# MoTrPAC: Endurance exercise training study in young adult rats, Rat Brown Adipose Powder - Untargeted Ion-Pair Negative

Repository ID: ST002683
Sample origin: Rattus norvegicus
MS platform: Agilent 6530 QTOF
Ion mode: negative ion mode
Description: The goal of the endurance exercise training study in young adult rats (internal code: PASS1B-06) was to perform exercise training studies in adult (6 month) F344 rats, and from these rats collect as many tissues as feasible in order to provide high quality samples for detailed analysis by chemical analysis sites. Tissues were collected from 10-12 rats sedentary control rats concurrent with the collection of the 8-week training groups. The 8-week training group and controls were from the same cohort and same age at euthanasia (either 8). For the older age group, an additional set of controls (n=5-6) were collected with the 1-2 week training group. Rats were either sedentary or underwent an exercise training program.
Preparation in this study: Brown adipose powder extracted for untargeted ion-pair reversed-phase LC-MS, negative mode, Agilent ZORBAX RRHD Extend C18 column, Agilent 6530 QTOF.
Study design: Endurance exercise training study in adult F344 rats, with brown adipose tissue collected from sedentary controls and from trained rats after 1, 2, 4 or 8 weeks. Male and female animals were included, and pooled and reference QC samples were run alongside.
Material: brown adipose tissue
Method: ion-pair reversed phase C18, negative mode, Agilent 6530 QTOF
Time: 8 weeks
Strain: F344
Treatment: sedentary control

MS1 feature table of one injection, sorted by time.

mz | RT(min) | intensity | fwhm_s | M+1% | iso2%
535.154 | 3.62 | 3.5e3 | 7 | 24 | -
429.949 | 3.62 | 3.1e3 | 31 | - | -
431.080 | 3.62 | 2.4e3 | 7 | - | -
349.077 | 3.64 | 7.5e3 | 8 | 13 | -
529.923 | 3.64 | 3.5e3 | 34 | - | -
406.992 | 3.64 | 3.4e3 | 7 | - | -
507.065 | 3.64 | 3.3e3 | 7 | - | -
383.014 | 3.64 | 2.9e3 | 7 | - | -
118.926 | 3.64 | 2.7e3 | 30 | - | -
440.030 | 3.64 | 2.3e3 | 8 | - | -
114.935 | 3.64 | 2.1e3 | 8 | - | -
117.929 | 3.67 | 4.6e3 | 11 | - | -
436.108 | 3.69 | 3.3e3 | 4 | - | -
522.063 | 3.70 | 3.0e3 | 11 | - | -
537.028 | 3.70 | 2.5e3 | 10 | - | -
540.036 | 3.70 | 2.2e3 | 9 | 54 | -
353.028 | 3.72 | 5.4e3 | 11 | 26 | -
184.972 | 3.72 | 3.8e3 | 4 | - | -
351.016 | 3.72 | 3.5e3 | 10 | 35 | -
115.921 | 3.74 | 5.3e3 | 5 | - | -
201.982 | 3.74 | 3.7e3 | 7 | - | -
227.961 | 3.74 | 2.8e3 | 6 | - | -
100.934 | 3.74 | 2.4e3 | 10 | - | -
215.961 | 3.75 | 6.1e3 | 6 | 16 | -
132.924 | 3.75 | 5.8e3 | 6 | - | -
478.101 | 3.75 | 2.1e3 | 6 | - | -
349.019 | 3.77 | 8.9e3 | 9 | - | -
346.011 | 3.77 | 8.8e3 | 9 | 31 | -
515.046 | 3.77 | 4.8e3 | 8 | - | -
500.081 | 3.77 | 3.1e3 | 9 | - | -
337.063 | 3.79 | 5.2e3 | 10 | - | -
414.127 | 3.80 | 5.6e3 | 11 | - | -
371.002 | 3.80 | 4.3e3 | 10 | 26 | -
168.028 | 3.80 | 3.6e3 | 13 | - | -
102.056 | 3.80 | 3.1e3 | 11 | - | -
128.036 | 3.80 | 2.5e3 | 9 | - | -
722.028 | 3.80 | 2.4e3 | 5 | - | -
723.029 | 3.80 | 2.4e3 | 4 | - | -
700.045 | 3.80 | 2.4e3 | 9 | 49 | -
718.020 | 3.80 | 2.1e3 | 8 | 47 | 46
261.988 | 3.82 | 2.2e3 | 7 | - | -
436.109 | 3.84 | 3.8e3 | 7 | - | -
366.999 | 3.84 | 3.7e3 | 15 | - | -
385.009 | 3.84 | 2.6e3 | 8 | - | -
244.014 | 3.84 | 2.5e3 | 7 | - | -
114.934 | 3.85 | 2.5e3 | 5 | - | -
326.017 | 3.85 | 2.3e3 | 7 | - | -
535.154 | 3.85 | 2.2e3 | 6 | - | -
349.077 | 3.87 | 3.9e3 | 7 | - | -
443.036 | 3.87 | 3.7e3 | 7 | 31 | 44
425.063 | 3.87 | 3.5e3 | 6 | - | -
134.895 | 3.87 | 2.9e3 | 15 | - | -
316.978 | 3.89 | 4.5e3 | 6 | - | -
334.977 | 3.97 | 2.7e3 | 23 | - | -
616.932 | 3.99 | 2.3e3 | 24 | - | -
574.948 | 4.00 | 3.0e3 | 20 | 38 | 100
400.979 | 4.00 | 2.9e3 | 26 | - | -
450.923 | 4.00 | 2.3e3 | 26 | - | -
518.952 | 4.00 | 2.2e3 | 8 | - | -
463.012 | 4.02 | 3.6e3 | 25 | - | -
611.925 | 4.02 | 2.7e3 | 21 | - | -
296.900 | 4.02 | 2.7e3 | 23 | - | -
558.960 | 4.02 | 2.1e3 | 8 | 45 | -
474.968 | 4.04 | 6.3e3 | 25 | 26 | -
516.955 | 4.04 | 4.5e3 | 24 | - | -
340.994 | 4.04 | 4.4e3 | 26 | - | -
352.948 | 4.05 | 2.5e3 | 25 | - | -
410.938 | 4.07 | 3.8e3 | 27 | - | -
492.944 | 4.07 | 3.2e3 | 27 | - | -
118.926 | 4.07 | 3.1e3 | 31 | - | -
216.854 | 4.10 | 5.3e3 | 32 | - | -
580.984 | 4.10 | 2.6e3 | 23 | - | -
610.910 | 4.10 | 2.1e3 | 19 | - | -
558.966 | 4.12 | 2.5e3 | 11 | - | -
504.999 | 4.14 | 2.9e3 | 22 | - | -
532.926 | 4.14 | 2.2e3 | 22 | - | -
556.970 | 4.15 | 4.4e3 | 24 | - | -
434.950 | 4.15 | 3.7e3 | 25 | - | -
592.939 | 4.15 | 2.7e3 | 24 | - | -
638.971 | 4.15 | 2.2e3 | 28 | - | -
299.006 | 4.17 | 9.8e3 | 25 | - | -
267.935 | 4.17 | 5.8e3 | 27 | - | -
392.965 | 4.17 | 5.7e3 | 26 | - | -
368.925 | 4.17 | 2.7e3 | 28 | - | -
534.926 | 4.17 | 2.6e3 | 25 | - | -
390.859 | 4.17 | 2.5e3 | 13 | - | -
656.952 | 4.17 | 2.3e3 | 11 | - | -
236.972 | 4.19 | 7.1e3 | 27 | - | -
316.979 | 4.19 | 6.2e3 | 27 | 22 | 43
480.985 | 4.19 | 5.5e3 | 24 | 22 | -
498.983 | 4.19 | 4.4e3 | 21 | - | -
422.997 | 4.19 | 3.8e3 | 25 | - | -
538.998 | 4.19 | 3.6e3 | 18 | - | -
531.921 | 4.19 | 2.7e3 | 28 | - | -
394.961 | 4.19 | 2.5e3 | 29 | - | -
510.935 | 4.19 | 2.4e3 | 26 | - | -
370.921 | 4.19 | 2.3e3 | 30 | - | -
531.981 | 4.19 | 2.2e3 | 23 | - | -
396.876 | 4.19 | 2.2e3 | 24 | - | -
141.017 | 4.20 | 9.0e3 | 26 | - | -
398.982 | 4.20 | 6.3e3 | 25 | - | -
374.992 | 4.20 | 6.1e3 | 25 | - | -
529.924 | 4.20 | 5.1e3 | 25 | - | -
429.949 | 4.20 | 4.8e3 | 26 | 26 | 46
347.946 | 4.20 | 4.5e3 | 26 | - | -
456.995 | 4.20 | 3.6e3 | 25 | - | -
435.965 | 4.20 | 3.5e3 | 25 | - | -
416.979 | 4.20 | 3.1e3 | 23 | - | -
455.995 | 4.20 | 2.9e3 | 25 | - | -
476.964 | 4.20 | 2.7e3 | 19 | - | -
598.958 | 4.20 | 2.7e3 | 23 | 53 | 43
605.910 | 4.20 | 2.6e3 | 23 | - | -
593.951 | 4.20 | 2.6e3 | 22 | - | -
232.976 | 4.20 | 2.3e3 | 23 | - | -
289.883 | 4.20 | 2.3e3 | 25 | - | -
550.889 | 4.20 | 2.2e3 | 16 | - | -
381.010 | 4.22 | 7.3e3 | 25 | - | -
130.945 | 4.22 | 5.7e3 | 27 | - | -
511.952 | 4.22 | 4.4e3 | 25 | - | -
232.870 | 4.22 | 3.6e3 | 23 | - | -
574.953 | 4.22 | 2.9e3 | 11 | - | -
552.884 | 4.22 | 2.3e3 | 21 | - | -
573.966 | 4.22 | 2.1e3 | 9 | - | -
447.921 | 4.24 | 4.2e3 | 26 | - | -
482.984 | 4.24 | 2.2e3 | 26 | - | -
440.968 | 4.24 | 2.2e3 | 26 | - | -
593.956 | 4.24 | 2.1e3 | 9 | - | -
282.084 | 4.27 | 3.8e3 | 11 | - | -
199.851 | 4.27 | 2.7e3 | 21 | - | -
124.008 | 4.27 | 2.3e3 | 10 | - | -
231.955 | 4.30 | 7.7e3 | 5 | - | -
436.053 | 4.30 | 3.9e3 | 6 | 26 | -
244.963 | 4.30 | 2.9e3 | 5 | - | -
287.050 | 4.32 | 7.7e3 | 6 | - | -
317.980 | 4.32 | 5.5e3 | 6 | 28 | -
229.998 | 4.32 | 5.1e3 | 10 | - | -
303.015 | 4.32 | 4.5e3 | 6 | - | -
320.988 | 4.32 | 3.0e3 | 5 | - | -
472.998 | 4.32 | 2.6e3 | 4 | 46 | -
442.070 | 4.32 | 2.5e3 | 5 | - | -
458.034 | 4.32 | 2.5e3 | 4 | - | -
200.973 | 4.32 | 2.2e3 | 9 | - | -
309.032 | 4.34 | 3.0e3 | 4 | - | -
386.987 | 4.34 | 2.4e3 | 10 | - | -
324.999 | 4.34 | 2.1e3 | 5 | - | -
266.946 | 4.37 | 8.8e3 | 7 | - | -
103.921 | 4.37 | 2.3e3 | 8 | - | -
335.050 | 4.39 | 6.1e3 | 7 | 21 | -
342.984 | 4.39 | 2.6e3 | 7 | - | -
166.013 | 4.39 | 2.4e3 | 11 | - | -
462.970 | 4.39 | 2.2e3 | 10 | - | -
197.032 | 4.40 | 9.5e3 | 9 | - | -
282.955 | 4.40 | 2.7e3 | 7 | - | -
165.006 | 4.42 | 9.4e3 | 9 | - | -
364.966 | 4.42 | 3.0e3 | 9 | - | -
373.026 | 4.42 | 2.4e3 | 8 | - | -
325.011 | 4.42 | 2.3e3 | 6 | - | -
341.003 | 4.45 | 2.9e3 | 7 | - | -
318.976 | 4.49 | 2.6e3 | 68 | - | -
531.917 | 4.49 | 2.3e3 | 7 | - | -
218.006 | 4.49 | 2.1e3 | 5 | - | -
374.993 | 4.50 | 5.1e3 | 71 | - | -
365.136 | 4.50 | 4.1e3 | 8 | - | -
538.998 | 4.50 | 2.6e3 | 31 | - | -
556.970 | 4.52 | 4.0e3 | 16 | - | -
367.915 | 4.52 | 3.3e3 | 21 | - | -
592.937 | 4.52 | 2.3e3 | 12 | - | -
531.979 | 4.52 | 2.3e3 | 18 | - | -
352.947 | 4.52 | 2.1e3 | 14 | - | -
236.972 | 4.54 | 5.9e3 | 21 | - | -
340.996 | 4.54 | 3.6e3 | 11 | - | -
463.011 | 4.54 | 2.7e3 | 18 | - | -
299.006 | 4.55 | 7.2e3 | 70 | - | -
381.009 | 4.55 | 5.4e3 | 17 | - | -
474.968 | 4.55 | 4.2e3 | 65 | - | -
434.951 | 4.55 | 3.2e3 | 16 | - | -
632.957 | 4.55 | 2.6e3 | 23 | - | -
576.939 | 4.55 | 2.4e3 | 46 | - | -
525.899 | 4.55 | 2.3e3 | 62 | - | -
982.995 | 4.57 | 9.8e3 | 3 | - | -
1062.017 | 4.57 | 7.9e3 | 3 | - | -
1035.936 | 4.57 | 7.4e3 | 3 | - | -
955.972 | 4.57 | 6.5e3 | 3 | - | -
429.949 | 4.57 | 5.3e3 | 18 | 27 | 45
435.966 | 4.57 | 4.4e3 | 16 | - | -
480.985 | 4.57 | 4.3e3 | 17 | - | -
511.952 | 4.57 | 3.8e3 | 17 | - | -
574.948 | 4.57 | 3.1e3 | 13 | - | -
398.982 | 4.59 | 5.5e3 | 66 | - | -
392.965 | 4.59 | 5.1e3 | 67 | - | -
516.955 | 4.59 | 3.6e3 | 14 | - | -
492.946 | 4.59 | 2.7e3 | 20 | - | -
494.937 | 4.59 | 2.6e3 | 24 | - | -
334.977 | 4.59 | 2.1e3 | 15 | - | -
440.970 | 4.59 | 2.1e3 | 15 | - | -
498.984 | 4.60 | 3.2e3 | 18 | - | -
605.911 | 4.60 | 3.1e3 | 16 | 34 | -
611.926 | 4.60 | 2.7e3 | 60 | - | -
413.984 | 4.60 | 2.4e3 | 72 | - | -
456.996 | 4.62 | 3.3e3 | 19 | - | -
531.921 | 4.62 | 2.6e3 | 20 | - | -
394.963 | 4.62 | 2.1e3 | 17 | - | -
486.067 | 4.67 | 3.4e3 | 9 | - | -
331.091 | 4.67 | 2.5e3 | 8 | - | -
351.133 | 4.69 | 7.0e3 | 5 | - | -
337.026 | 4.69 | 6.8e3 | 8 | - | -
427.119 | 4.69 | 4.5e3 | 6 | - | -
422.037 | 4.69 | 4.5e3 | 8 | 29 | 48
504.040 | 4.69 | 4.1e3 | 9 | - | -
173.963 | 4.69 | 3.1e3 | 7 | - | -
360.163 | 4.69 | 3.0e3 | 6 | - | -
173.102 | 4.69 | 3.0e3 | 7 | - | -
498.022 | 4.69 | 2.7e3 | 6 | - | -
337.928 | 4.69 | 2.5e3 | 9 | - | -
451.115 | 4.69 | 2.5e3 | 4 | - | -
527.094 | 4.69 | 2.4e3 | 5 | - | -
346.056 | 4.69 | 2.4e3 | 10 | - | -
436.150 | 4.69 | 2.2e3 | 7 | - | -
404.064 | 4.70 | 6.0e3 | 10 | 23 | -
340.034 | 4.70 | 5.7e3 | 7 | - | -
442.084 | 4.70 | 4.6e3 | 6 | - | -
509.121 | 4.70 | 3.3e3 | 7 | - | -
445.092 | 4.70 | 3.1e3 | 6 | - | -
500.005 | 4.70 | 2.9e3 | 6 | - | -
394.950 | 4.70 | 2.4e3 | 8 | - | -
280.013 | 4.70 | 2.3e3 | 8 | - | -
554.966 | 4.70 | 2.3e3 | 11 | - | -
322.061 | 4.72 | 8.9e3 | 8 | - | -
246.075 | 4.72 | 8.4e3 | 8 | - | -
372.992 | 4.72 | 3.6e3 | 7 | - | -
419.030 | 4.72 | 3.1e3 | 9 | - | -
552.977 | 4.72 | 2.8e3 | 8 | - | -
342.030 | 4.72 | 2.6e3 | 8 | - | -
580.024 | 4.74 | 2.6e3 | 9 | - | -
480.050 | 4.74 | 2.2e3 | 9 | - | -
574.950 | 4.84 | 2.5e3 | 47 | - | -
394.960 | 4.85 | 2.7e3 | 42 | - | -
492.949 | 4.85 | 2.6e3 | 15 | - | -
232.870 | 4.92 | 3.3e3 | 68 | - | -
383.115 | 4.94 | 4.5e3 | 8 | - | -
975.207 | 4.95 | 3.7e3 | 9 | 39 | -
645.089 | 4.97 | 4.6e3 | 10 | - | -
627.018 | 4.97 | 3.4e3 | 11 | - | -
569.103 | 4.99 | 8.6e3 | 10 | 19 | -
603.041 | 4.99 | 3.2e3 | 11 | - | -
997.189 | 4.99 | 2.8e3 | 7 | - | -
660.054 | 4.99 | 2.7e3 | 10 | 31 | -
657.948 | 4.99 | 2.1e3 | 14 | - | -
368.923 | 5.00 | 2.7e3 | 43 | - | -
412.934 | 5.02 | 2.6e3 | 49 | - | -
573.968 | 5.13 | 2.3e3 | 16 | - | -
447.061 | 5.17 | 6.7e3 | 12 | 36 | -
517.141 | 5.17 | 3.6e3 | 8 | - | -
526.008 | 5.17 | 3.1e3 | 8 | - | -
525.004 | 5.18 | 5.3e3 | 8 | - | -
463.023 | 5.18 | 3.8e3 | 9 | 45 | -
199.851 | 5.18 | 2.5e3 | 23 | - | -
447.922 | 5.20 | 5.8e3 | 52 | - | -
274.104 | 5.20 | 3.6e3 | 5 | - | -
545.029 | 5.20 | 2.7e3 | 8 | 51 | -
598.957 | 5.20 | 2.4e3 | 34 | - | -
534.926 | 5.20 | 2.3e3 | 31 | - | -
502.981 | 5.20 | 2.1e3 | 7 | - | -
373.991 | 5.22 | 2.5e3 | 66 | - | -
533.947 | 5.22 | 2.3e3 | 32 | - | -
365.919 | 5.23 | 1.0e4 | 57 | - | -
340.995 | 5.23 | 3.9e3 | 25 | - | -
449.917 | 5.23 | 2.9e3 | 45 | - | -
353.963 | 5.23 | 2.6e3 | 43 | - | -
440.969 | 5.23 | 2.4e3 | 25 | - | -
532.922 | 5.23 | 2.1e3 | 27 | - | -
410.938 | 5.25 | 4.2e3 | 39 | - | -
349.939 | 5.25 | 2.9e3 | 11 | - | -
492.947 | 5.25 | 2.6e3 | 30 | - | -
580.983 | 5.25 | 2.2e3 | 16 | - | -
118.925 | 5.27 | 4.3e3 | 59 | - | -
497.982 | 5.27 | 2.6e3 | 37 | - | -
484.906 | 5.27 | 2.6e3 | 47 | - | -
292.992 | 5.27 | 2.4e3 | 66 | - | -
316.979 | 5.28 | 6.1e3 | 44 | - | -
625.023 | 5.28 | 2.4e3 | 8 | - | -
409.961 | 5.28 | 2.4e3 | 51 | - | -
544.980 | 5.30 | 7.6e3 | 9 | 28 | -
529.925 | 5.30 | 5.3e3 | 48 | 33 | -
251.974 | 5.30 | 5.3e3 | 50 | - | -
543.021 | 5.30 | 5.1e3 | 9 | - | -
476.963 | 5.30 | 2.7e3 | 63 | - | -
560.992 | 5.30 | 2.7e3 | 11 | - | -
549.038 | 5.30 | 2.4e3 | 11 | - | -
467.035 | 5.32 | 8.0e3 | 9 | 16 | -
267.935 | 5.32 | 7.6e3 | 60 | - | -
367.916 | 5.32 | 4.3e3 | 59 | - | -
557.986 | 5.32 | 3.8e3 | 9 | - | -
891.114 | 5.32 | 3.7e3 | 5 | - | -
416.980 | 5.32 | 3.2e3 | 48 | - | -
449.974 | 5.32 | 2.2e3 | 46 | - | -
607.905 | 5.32 | 2.1e3 | 26 | - | -
679.194 | 5.33 | 9.6e3 | 7 | 30 | -
415.979 | 5.33 | 2.8e3 | 36 | - | -
579.978 | 5.33 | 2.6e3 | 15 | - | -
586.936 | 5.33 | 2.2e3 | 38 | - | -
422.997 | 5.35 | 3.4e3 | 46 | - | -
623.884 | 5.35 | 2.1e3 | 36 | - | -
491.049 | 5.37 | 2.8e3 | 4 | - | -
334.977 | 5.37 | 2.8e3 | 21 | - | -
779.120 | 5.37 | 2.6e3 | 6 | - | -
593.951 | 5.37 | 2.3e3 | 8 | - | -
517.966 | 5.37 | 2.1e3 | 28 | - | -
347.946 | 5.38 | 6.2e3 | 57 | - | -
432.982 | 5.38 | 5.4e3 | 5 | - | -
415.062 | 5.38 | 5.3e3 | 7 | - | -
455.994 | 5.38 | 3.4e3 | 37 | - | -
472.978 | 5.38 | 2.5e3 | 4 | - | -
448.919 | 5.38 | 2.1e3 | 44 | - | -
249.978 | 5.40 | 1.0e4 | 66 | - | -
491.964 | 5.40 | 2.8e3 | 57 | - | -
289.883 | 5.40 | 2.5e3 | 71 | - | -
681.208 | 5.40 | 2.4e3 | 6 | - | -
189.957 | 5.42 | 6.4e3 | 66 | - | -
462.925 | 5.43 | 3.4e3 | 37 | - | -
250.975 | 5.43 | 3.3e3 | 7 | - | -
293.017 | 5.43 | 3.1e3 | 10 | - | -
332.976 | 5.43 | 2.2e3 | 8 | - | -
135.030 | 5.45 | 7.5e3 | 9 | - | -
241.012 | 5.45 | 5.3e3 | 5 | - | -
247.965 | 5.45 | 3.3e3 | 10 | - | -
293.046 | 5.45 | 2.8e3 | 6 | - | -
340.937 | 5.45 | 2.5e3 | 4 | - | -
451.948 | 5.45 | 2.4e3 | 6 | - | -
331.981 | 5.47 | 2.8e3 | 34 | - | -
380.924 | 5.47 | 2.1e3 | 31 | - | -
480.882 | 5.47 | 2.1e3 | 37 | - | -
527.912 | 5.48 | 2.1e3 | 17 | - | -
445.913 | 5.50 | 2.1e3 | 11 | - | -
412.957 | 5.53 | 4.7e3 | 6 | - | -
461.987 | 5.53 | 2.6e3 | 5 | - | -
421.939 | 5.53 | 2.4e3 | 11 | - | -
366.923 | 5.53 | 2.2e3 | 51 | - | -
445.992 | 5.55 | 1.0e4 | 6 | - | -
431.028 | 5.55 | 8.0e3 | 6 | - | -
385.972 | 5.55 | 6.5e3 | 6 | - | -
645.052 | 5.55 | 5.7e3 | 5 | - | -
453.010 | 5.55 | 5.4e3 | 7 | - | -
467.974 | 5.55 | 5.4e3 | 6 | - | -
403.982 | 5.55 | 4.7e3 | 6 | - | -
668.991 | 5.55 | 4.5e3 | 5 | - | -
865.094 | 5.55 | 4.4e3 | 5 | - | -
621.977 | 5.55 | 4.4e3 | 5 | - | -
603.003 | 5.55 | 4.3e3 | 5 | - | -
386.980 | 5.55 | 4.2e3 | 6 | - | -
370.968 | 5.55 | 3.5e3 | 5 | - | -
543.959 | 5.55 | 3.3e3 | 6 | 42 | -
405.977 | 5.55 | 3.2e3 | 6 | - | -
549.976 | 5.55 | 2.9e3 | 7 | - | -
667.036 | 5.55 | 2.7e3 | 5 | - | -
503.946 | 5.55 | 2.7e3 | 7 | - | -
443.892 | 5.55 | 2.5e3 | 8 | - | -
535.013 | 5.55 | 2.5e3 | 6 | - | -
585.942 | 5.55 | 2.4e3 | 9 | - | -
481.958 | 5.55 | 2.3e3 | 6 | - | -
407.954 | 5.55 | 2.1e3 | 5 | - | -
371.007 | 5.57 | 6.9e3 | 7 | - | -
494.984 | 5.57 | 5.2e3 | 5 | - | -
390.974 | 5.57 | 4.8e3 | 5 | - | -
859.076 | 5.57 | 3.7e3 | 5 | - | -
747.050 | 5.57 | 3.7e3 | 4 | - | -
437.045 | 5.57 | 3.5e3 | 8 | - | -
651.069 | 5.57 | 3.1e3 | 5 | - | -
470.983 | 5.57 | 2.9e3 | 5 | - | -
410.955 | 5.57 | 2.8e3 | 6 | - | -
561.929 | 5.57 | 2.5e3 | 5 | - | -
624.984 | 5.57 | 2.1e3 | 5 | - | -
442.073 | 5.58 | 6.0e3 | 5 | - | -
214.989 | 5.58 | 5.7e3 | 6 | - | -
258.980 | 5.58 | 4.5e3 | 6 | - | -
319.000 | 5.58 | 4.3e3 | 8 | - | -
103.921 | 5.58 | 3.4e3 | 13 | - | -
841.248 | 5.58 | 2.1e3 | 10 | - | -
232.976 | 5.60 | 5.6e3 | 24 | - | -
362.291 | 5.60 | 5.5e3 | 4 | - | -
340.987 | 5.60 | 2.7e3 | 5 | - | -
451.843 | 5.60 | 2.1e3 | 10 | - | -
504.935 | 5.62 | 3.4e3 | 40 | - | -
433.177 | 5.62 | 3.2e3 | 5 | - | -
498.982 | 5.62 | 2.1e3 | 22 | - | -
485.032 | 5.63 | 3.7e3 | 6 | - | -
201.958 | 5.63 | 3.2e3 | 7 | - | -
146.046 | 5.63 | 3.0e3 | 13 | - | -
445.921 | 5.63 | 2.2e3 | 8 | - | -
99.926 | 5.65 | 5.3e3 | 19 | - | -
288.949 | 5.65 | 3.2e3 | 10 | - | -
363.921 | 5.65 | 3.2e3 | 28 | - | -
479.914 | 5.65 | 3.2e3 | 12 | - | -
258.864 | 5.65 | 2.4e3 | 4 | - | -
342.924 | 5.67 | 3.5e3 | 6 | - | -
518.891 | 5.67 | 2.2e3 | 13 | - | -
373.985 | 5.67 | 2.1e3 | 4 | - | -
463.933 | 5.67 | 2.1e3 | 13 | - | -
303.952 | 5.68 | 7.8e3 | 9 | 32 | 21
445.978 | 5.68 | 5.0e3 | 8 | 29 | -
